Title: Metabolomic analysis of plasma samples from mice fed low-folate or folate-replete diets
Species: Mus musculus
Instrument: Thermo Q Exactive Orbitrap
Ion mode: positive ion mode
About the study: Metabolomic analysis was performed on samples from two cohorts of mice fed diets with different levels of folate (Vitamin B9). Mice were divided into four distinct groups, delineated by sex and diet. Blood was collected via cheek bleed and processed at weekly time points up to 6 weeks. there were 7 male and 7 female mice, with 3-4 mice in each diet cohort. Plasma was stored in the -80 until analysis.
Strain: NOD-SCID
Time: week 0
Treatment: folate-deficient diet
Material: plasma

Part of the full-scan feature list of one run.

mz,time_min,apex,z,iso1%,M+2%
144.115,5.56,1.4e5,-,-,-
121.072,5.57,8.8e5,-,-,-
217.097,5.57,1.9e5,-,-,-
241.992,5.57,1.9e5,-,-,-
210.074,5.57,1.6e5,-,-,-
242.079,5.57,1.4e5,-,-,-
102.066,5.59,1.2e6,-,-,-
287.196,5.59,8.5e5,1,18,-
145.099,5.59,5.5e5,-,-,-
144.147,5.59,5.5e5,-,-,-
144.055,5.59,4.6e5,-,-,-
144.110,5.59,3.7e5,-,-,-
98.071,5.59,2.6e5,-,-,-
85.076,5.59,2.1e5,-,-,-
184.068,5.59,1.3e5,-,-,-
144.096,5.61,9.4e5,-,-,-
144.092,5.61,1.8e5,-,-,-
215.035,5.61,1.4e5,-,-,-
165.062,5.61,1.1e5,-,-,-
514.312,5.63,6.5e5,1,34,-
316.136,5.63,2.2e5,-,-,-
275.196,5.63,1.7e5,-,-,-
508.132,5.63,1.5e5,-,-,-
320.045,5.63,1.4e5,-,-,-
152.948,5.63,1.2e5,-,-,-
261.121,5.63,1.1e5,-,-,-
521.328,5.65,1.1e5,-,-,-
324.845,5.67,5.0e5,-,-,-
221.035,5.67,4.2e5,-,-,-
146.118,5.67,3.5e5,-,-,-
322.847,5.67,3.4e5,-,-,-
136.076,5.67,3.3e5,-,-,-
231.074,5.67,2.9e5,-,-,-
132.093,5.67,1.3e5,-,-,-
398.022,5.67,1.2e5,-,-,-
192.065,5.69,8.4e5,-,-,-
321.041,5.69,5.4e5,-,-,-
134.106,5.69,4.5e5,-,-,-
235.050,5.69,3.4e5,-,-,-
399.019,5.69,3.3e5,1,27,-
132.143,5.69,3.1e5,-,-,-
326.843,5.69,2.9e5,-,-,-
188.092,5.69,2.4e5,-,-,-
146.060,5.69,2.2e5,-,-,-
94.065,5.69,2.0e5,-,-,-
223.033,5.69,1.9e5,-,-,-
180.146,5.69,1.1e5,-,-,-
168.102,5.71,1.4e6,1,11,-
123.080,5.71,1.2e6,1,10,-
151.075,5.71,1.2e6,1,12,-
132.097,5.71,6.5e5,-,-,-
85.028,5.71,5.1e5,-,-,-
370.233,5.71,4.0e5,-,-,-
237.048,5.71,1.7e5,-,-,-
836.607,5.71,1.7e5,-,-,-
133.065,5.71,1.2e5,-,-,-
419.133,5.71,1.2e5,-,-,-
210.079,5.71,1.2e5,-,-,-
219.170,5.73,1.5e6,1,12,-
129.105,5.73,7.7e5,-,-,-
144.066,5.73,1.9e5,-,-,-
430.154,5.73,1.8e5,-,-,-
210.899,5.73,1.2e5,-,-,-
251.054,5.73,1.1e5,-,-,-
316.086,5.75,2.8e5,-,-,-
528.246,5.75,2.7e5,-,-,-
91.107,5.75,2.6e5,-,-,-
414.177,5.75,2.1e5,-,-,-
170.081,5.75,2.0e5,-,-,-
87.093,5.75,1.5e5,-,-,-
444.270,5.75,1.2e5,-,-,-
138.116,5.77,6.4e5,-,-,-
173.128,5.77,3.8e5,-,-,-
871.780,5.77,2.2e5,-,-,-
424.198,5.77,1.8e5,-,-,-
84.396,5.77,1.3e5,-,-,-
361.139,5.77,1.2e5,-,-,-
324.110,5.77,1.1e5,-,-,-
294.154,5.79,5.7e5,1,17,-
828.416,5.79,4.2e5,-,-,-
207.170,5.79,3.2e5,-,-,-
84.284,5.79,2.9e5,-,-,-
86.094,5.79,2.3e5,-,-,-
116.107,5.79,2.1e5,-,-,-
87.399,5.79,1.9e5,-,-,-
132.110,5.79,1.7e5,-,-,-
872.113,5.79,1.7e5,-,-,-
140.107,5.79,1.4e5,-,-,-
301.171,5.79,1.3e5,-,-,-
773.585,5.79,1.3e5,-,-,-
132.091,5.79,1.2e5,-,-,-
147.047,5.79,1.2e5,-,-,-
204.112,5.81,1.5e6,-,-,-
217.068,5.81,1.4e6,1,9,-
303.071,5.81,9.1e5,1,22,-
137.060,5.81,6.1e5,-,-,-
676.207,5.81,5.4e5,-,-,-
221.092,5.81,5.2e5,-,-,-
154.086,5.81,4.1e5,-,-,-
216.123,5.81,2.7e5,-,-,-
